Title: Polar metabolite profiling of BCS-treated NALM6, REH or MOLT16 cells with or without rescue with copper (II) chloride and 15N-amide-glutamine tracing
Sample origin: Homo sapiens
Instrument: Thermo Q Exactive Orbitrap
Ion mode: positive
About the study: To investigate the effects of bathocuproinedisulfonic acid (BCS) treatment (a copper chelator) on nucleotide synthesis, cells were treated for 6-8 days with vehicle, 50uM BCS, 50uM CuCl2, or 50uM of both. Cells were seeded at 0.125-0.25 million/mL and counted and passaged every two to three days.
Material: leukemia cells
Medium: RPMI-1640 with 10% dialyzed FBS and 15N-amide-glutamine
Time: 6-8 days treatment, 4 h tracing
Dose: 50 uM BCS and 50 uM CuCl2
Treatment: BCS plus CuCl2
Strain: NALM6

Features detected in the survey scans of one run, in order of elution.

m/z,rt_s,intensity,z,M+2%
218.103,512,1.3e5,-,-
242.066,512,1.3e5,-,-
207.124,512,1.3e5,-,-
205.109,512,1.3e5,-,-
188.056,512,1.3e5,-,-
233.114,512,1.3e5,-,-
232.119,512,1.2e5,-,-
217.046,512,1.2e5,-,-
141.102,512,1.2e5,-,-
244.092,512,1.1e5,-,-
180.113,512,1.1e5,-,-
270.060,512,1.1e5,-,-
196.108,512,1.0e5,-,-
125.108,512,1.0e5,-,-
165.055,512,9.8e4,-,-
215.103,512,9.6e4,-,-
212.103,512,9.2e4,-,-
177.077,512,8.9e4,-,-
248.113,512,8.9e4,-,-
135.055,512,8.8e4,-,-
123.092,512,8.4e4,-,-
135.067,512,8.1e4,-,-
178.123,512,7.9e4,-,-
232.092,512,7.4e4,-,-
83.060,514,8.1e5,-,-
166.071,514,8.1e5,-,-
231.097,514,7.4e5,-,-
110.071,514,7.4e5,-,-
319.076,514,6.1e5,1,-
179.093,514,5.8e5,-,-
122.072,514,5.3e5,-,-
113.071,514,5.1e5,-,-
122.085,514,3.9e5,-,-
156.077,514,3.7e5,-,-
202.071,514,3.4e5,-,-
239.066,514,3.2e5,-,-
191.103,514,3.0e5,-,-
117.066,514,2.9e5,-,-
131.082,514,2.8e5,-,-
262.091,514,2.7e5,-,-
153.077,514,2.7e5,-,-
204.087,514,2.6e5,-,-
183.077,514,2.5e5,-,-
141.077,514,2.4e5,-,-
140.034,514,2.3e5,-,-
115.087,514,2.3e5,-,-
261.071,514,2.2e5,-,-
129.102,514,2.2e5,-,-
145.097,514,2.2e5,-,-
153.066,514,2.1e5,-,-
164.093,514,2.0e5,-,-
129.066,514,1.9e5,-,-
183.088,514,1.8e5,-,-
182.093,514,1.6e5,-,-
221.113,514,1.6e5,-,-
234.060,514,1.5e5,-,-
149.071,514,1.4e5,-,-
158.093,514,1.1e5,-,-
187.098,514,1.0e5,-,-
234.135,514,9.4e4,-,-
154.061,514,8.0e4,-,-
180.077,514,7.9e4,-,-
162.076,515,7.9e5,-,-
304.065,515,7.9e5,-,-
214.032,515,7.4e5,-,-
276.070,515,5.3e5,-,-
464.083,515,4.7e5,-,-
307.065,515,4.4e5,-,-
246.060,515,4.4e5,-,-
469.039,515,4.2e5,-,-
337.030,515,4.1e5,-,-
248.076,515,4.0e5,-,-
318.080,515,3.9e5,-,-
208.082,515,3.9e5,-,-
264.070,515,3.8e5,-,-
274.091,515,3.7e5,-,-
288.070,515,3.5e5,-,-
291.051,515,3.3e5,-,-
346.056,515,3.3e5,-,-
190.071,515,3.2e5,-,-
289.054,515,2.8e5,-,-
260.075,515,2.7e5,-,-
305.097,515,2.5e5,-,-
401.213,515,2.5e5,-,-
246.000,515,2.4e5,-,-
234.097,515,2.3e5,-,-
401.067,515,2.1e5,-,-
291.068,515,2.1e5,-,-
347.040,515,2.1e5,-,-
258.060,515,2.0e5,-,-
314.084,515,2.0e5,-,-
319.019,515,2.0e5,-,-
368.038,515,2.0e5,-,-
319.046,515,1.8e5,-,-
176.056,515,1.8e5,-,-
316.063,515,1.8e5,-,-
172.061,515,1.8e5,-,-
174.076,515,1.7e5,-,-
234.076,515,1.6e5,-,-
158.045,515,1.6e5,-,-
196.074,515,1.5e5,-,-
301.052,515,1.5e5,-,-
256.263,515,1.5e5,-,-
227.103,515,1.5e5,-,-
285.070,515,1.5e5,-,-
341.027,515,1.4e5,-,-
386.048,515,1.3e5,-,-
160.024,515,1.3e5,-,-
324.091,515,1.2e5,-,-
407.081,515,1.2e5,-,-
244.081,515,1.2e5,-,-
194.118,515,1.2e5,-,-
147.040,515,1.2e5,-,-
195.077,515,1.2e5,-,-
372.138,515,1.1e5,-,-
280.102,515,1.1e5,-,-
337.075,515,1.1e5,-,-
212.055,515,1.0e5,-,-
174.085,515,9.9e4,-,-
241.082,515,9.7e4,-,-
264.107,515,8.4e4,-,-
165.066,515,8.4e4,-,-
211.071,515,8.3e4,-,-
146.045,517,3.9e5,-,-
364.067,517,3.5e5,-,-
175.072,517,2.8e5,-,-
369.022,517,2.5e5,-,-
218.066,517,2.0e5,-,-
391.052,517,1.8e5,-,-
345.041,517,1.7e5,-,-
189.051,517,1.7e5,-,-
315.080,517,1.2e5,-,-
167.034,517,1.2e5,-,-
171.040,517,1.1e5,-,-
118.050,517,1.0e5,-,-
107.066,518,8.1e5,-,-
225.072,518,7.8e5,-,-
191.067,518,7.3e5,-,-
209.077,518,6.7e5,-,-
238.092,518,6.6e5,-,-
210.061,518,5.9e5,-,-
336.052,518,5.4e5,-,-
206.066,518,4.8e5,-,-
220.081,518,4.7e5,-,-
150.076,518,4.2e5,-,-
342.043,518,3.5e5,-,-
268.102,518,3.4e5,-,-
382.077,518,3.2e5,-,-
245.076,518,2.8e5,-,-
306.081,518,2.4e5,-,-
195.062,518,2.1e5,-,-
227.066,518,1.8e5,-,-
204.050,518,1.6e5,-,-
327.102,518,1.4e5,-,-
387.033,518,1.2e5,-,-
395.046,518,1.1e5,-,-
440.942,518,1.0e5,-,-
260.087,518,9.5e4,-,-
291.081,518,9.5e4,-,-
312.091,518,8.7e4,-,-
279.090,518,8.4e4,-,-
271.042,518,8.4e4,-,-
276.089,518,8.3e4,-,-
444.055,520,7.5e5,-,-
719.054,520,6.6e5,-,-
446.052,520,6.3e5,-,-
499.057,520,5.9e5,-,-
132.071,520,5.1e5,-,-
501.054,520,4.9e5,-,-
497.059,520,4.8e5,-,-
275.075,520,4.6e5,-,-
347.057,520,4.6e5,-,-
179.041,520,4.6e5,-,-
256.045,520,4.4e5,-,-
266.086,520,4.4e5,-,-
448.050,520,4.2e5,-,-
707.071,520,4.0e5,-,-
177.044,520,3.8e5,-,-
142.050,520,3.6e5,-,-
206.103,520,3.5e5,-,-
144.029,520,3.4e5,-,-
184.024,520,3.4e5,-,-
285.046,520,3.3e5,-,-
349.122,520,3.2e5,-,-
239.139,520,3.1e5,-,-
162.040,520,2.9e5,-,-
157.013,520,2.9e5,-,-
442.059,520,2.8e5,-,-
136.039,520,2.7e5,-,-
321.091,520,2.4e5,-,-
393.049,520,2.2e5,-,-
332.145,520,2.1e5,-,-
332.095,520,2.1e5,-,-
283.049,520,2.1e5,-,-
352.086,520,1.9e5,-,-
170.045,520,1.9e5,-,-
721.051,520,1.8e5,-,-
315.068,520,1.8e5,-,-
129.018,520,1.8e5,-,-
450.047,520,1.7e5,-,-
79.229,520,1.6e5,-,-
213.048,520,1.6e5,-,-
174.998,520,1.6e5,-,-
375.090,520,1.4e5,-,-
182.045,520,1.3e5,-,-
286.053,520,1.3e5,-,-
382.133,520,1.3e5,-,-
126.055,520,1.3e5,-,-
354.101,520,1.3e5,-,-
320.096,520,1.3e5,-,-
378.102,520,1.1e5,-,-
396.112,520,1.0e5,-,-
300.069,520,9.5e4,-,-
228.050,520,8.5e4,-,-
411.119,521,6.4e5,-,-
124.999,521,5.9e5,-,-
319.063,521,4.1e5,-,-
503.051,521,2.6e5,-,-
310.111,521,2.2e5,-,-
150.027,521,1.7e5,-,-
98.984,521,1.4e5,-,-
145.050,521,1.2e5,-,-
342.101,521,1.1e5,-,-
104.107,523,1.7e5,-,-
168.069,523,1.3e5,-,-
392.118,523,6.8e4,-,-
259.107,524,7.5e5,-,-
355.067,524,7.1e5,-,-
114.055,524,6.6e5,-,-
296.130,524,5.9e5,-,-
255.058,524,4.8e5,-,-
197.056,524,4.2e5,-,-
253.104,524,3.6e5,-,-
375.197,524,3.5e5,-,-
285.093,524,2.4e5,-,-
458.123,524,1.8e5,-,-
261.059,524,1.6e5,-,-
402.132,524,1.6e5,-,-
377.165,524,1.5e5,-,-
301.102,524,1.5e5,-,-
380.166,524,1.3e5,-,-
150.128,524,1.3e5,-,-
663.452,524,1.3e5,-,-
240.099,524,1.1e5,-,-
111.019,524,1.1e5,-,-
424.144,524,1.0e5,-,-
241.022,524,9.8e4,-,-
158.154,526,7.2e5,-,-
280.135,526,7.0e5,-,-
86.096,526,5.7e5,-,-
114.066,526,5.6e5,-,-
135.096,526,4.4e5,-,-
173.201,526,4.3e5,-,-
721.503,526,4.0e5,-,-
420.331,526,4.0e5,1,-
499.216,526,3.9e5,-,-
239.149,526,3.5e5,-,-
361.086,526,3.4e5,-,-
294.107,526,3.1e5,-,-
128.144,526,3.1e5,-,-
71.073,526,3.0e5,-,-
283.108,526,2.6e5,-,-
444.378,526,2.5e5,-,-
460.203,526,2.4e5,-,-
461.358,526,2.2e5,-,-
166.062,526,2.2e5,-,-
159.077,526,2.0e5,-,-
72.056,526,1.8e5,-,-
410.072,526,1.6e5,-,-
194.085,526,1.3e5,-,-
329.004,526,1.3e5,-,-
130.159,526,1.2e5,-,-
221.018,526,1.2e5,-,-
270.147,526,1.2e5,-,-
276.194,526,1.1e5,-,-
290.240,526,1.1e5,-,-
205.191,526,1.0e5,-,-
151.087,526,9.5e4,-,-
74.060,527,6.9e5,-,-
132.061,527,5.0e5,-,-
78.067,527,4.2e5,-,-
104.071,527,3.9e5,-,-
189.196,527,3.8e5,-,-
132.087,527,3.5e5,-,-
131.086,527,3.0e5,-,-
172.133,527,1.7e5,-,-
200.184,527,1.5e5,-,-
170.118,527,1.2e5,-,-
123.100,527,1.0e5,-,-
212.165,527,9.9e4,-,-
377.048,529,7.3e4,-,-
432.142,530,7.7e5,1,-
666.130,530,7.2e5,-,-
515.213,530,6.7e5,-,-
293.086,530,6.4e5,-,-
258.087,530,4.8e5,-,-
296.096,530,4.7e5,-,-
129.066,530,4.7e5,-,-
296.064,530,4.6e5,-,-
322.123,530,4.6e5,-,-
71.073,530,4.5e5,-,-
261.116,530,4.4e5,-,-
258.083,530,3.9e5,-,-
112.087,530,3.9e5,-,-
141.999,530,3.5e5,-,-
139.123,530,3.2e5,-,-
389.178,530,2.9e5,-,-
676.059,530,2.7e5,1,-
251.124,530,2.7e5,-,-
358.114,530,2.5e5,-,-
405.207,530,2.4e5,-,-
314.107,530,2.3e5,-,-
199.060,530,2.2e5,-,-
431.146,530,2.2e5,-,-
393.101,530,2.1e5,-,-
211.019,530,2.0e5,-,-
518.257,530,1.9e5,-,-
384.092,530,1.8e5,-,-
309.226,530,1.8e5,-,-
454.123,530,1.6e5,-,-
722.506,530,1.6e5,-,-
288.054,530,1.6e5,-,-
293.010,530,1.5e5,-,-
113.071,530,1.5e5,-,-
363.070,530,1.5e5,-,-
256.103,530,1.4e5,-,-
612.167,530,1.4e5,-,-
668.125,530,1.3e5,-,-
386.127,530,1.3e5,-,-
86.095,530,1.2e5,-,-
438.219,530,1.1e5,-,-
415.083,530,1.1e5,-,-
131.082,530,1.1e5,-,-
252.120,530,9.8e4,-,-
297.134,530,9.6e4,-,-
139.098,530,9.6e4,-,-
229.198,530,9.2e4,-,-
285.109,530,9.2e4,-,-
122.085,530,8.7e4,-,-
117.066,530,8.3e4,-,-
297.056,530,8.2e4,-,-
209.153,530,7.6e4,-,-
372.092,530,7.5e4,-,-
163.075,530,6.9e4,-,-
88.076,532,6.8e5,-,-
116.071,532,6.3e5,-,-
100.112,532,4.1e5,-,-
101.071,532,3.9e5,-,-
97.076,532,2.1e5,-,-
163.133,532,1.2e5,-,-
132.062,533,2.1e5,-,-
91.052,533,9.8e4,-,-
395.014,533,8.1e4,-,-
297.091,533,8.1e4,-,-
390.058,535,3.1e5,-,-
113.035,535,1.6e5,-,-
667.134,535,1.3e5,-,-
688.109,535,1.0e5,-,-
257.998,536,7.8e4,-,-
227.054,536,6.7e4,-,-
130.063,538,8.1e5,-,-
380.080,538,1.8e5,-,-
419.080,538,1.8e5,-,-
176.056,538,6.7e4,-,-
153.077,539,6.3e5,-,-
179.093,539,5.0e5,-,-
99.055,539,4.1e5,-,-
137.082,539,3.6e5,-,-
125.084,539,3.5e5,-,-
196.120,539,3.2e5,-,-
408.112,539,3.2e5,-,-
149.082,539,2.4e5,-,-
721.503,539,1.9e5,-,-
123.080,539,1.3e5,-,-
345.075,539,1.1e5,-,-
430.107,539,8.1e4,-,-
358.366,539,7.1e4,-,-
323.093,541,4.2e5,-,-
367.036,541,1.5e5,-,-
391.097,541,1.5e5,-,-
323.107,541,9.5e4,-,-
358.071,541,8.2e4,-,-
372.044,541,7.6e4,-,-
345.054,542,4.8e5,-,-
106.086,542,3.6e5,-,-
248.034,542,2.9e5,-,-
686.093,542,2.3e5,-,-
214.032,542,2.3e5,-,-
228.111,542,2.2e5,-,-
123.041,542,1.8e5,-,-
339.106,542,1.5e5,-,-
237.107,542,1.5e5,-,-
72.081,542,1.4e5,-,-
459.073,542,1.1e5,-,-
164.067,542,1.0e5,-,-
371.040,542,7.4e4,-,-
192.039,542,7.2e4,-,-
356.070,542,6.7e4,-,-
313.142,542,6.7e4,-,-
233.113,542,6.5e4,-,-
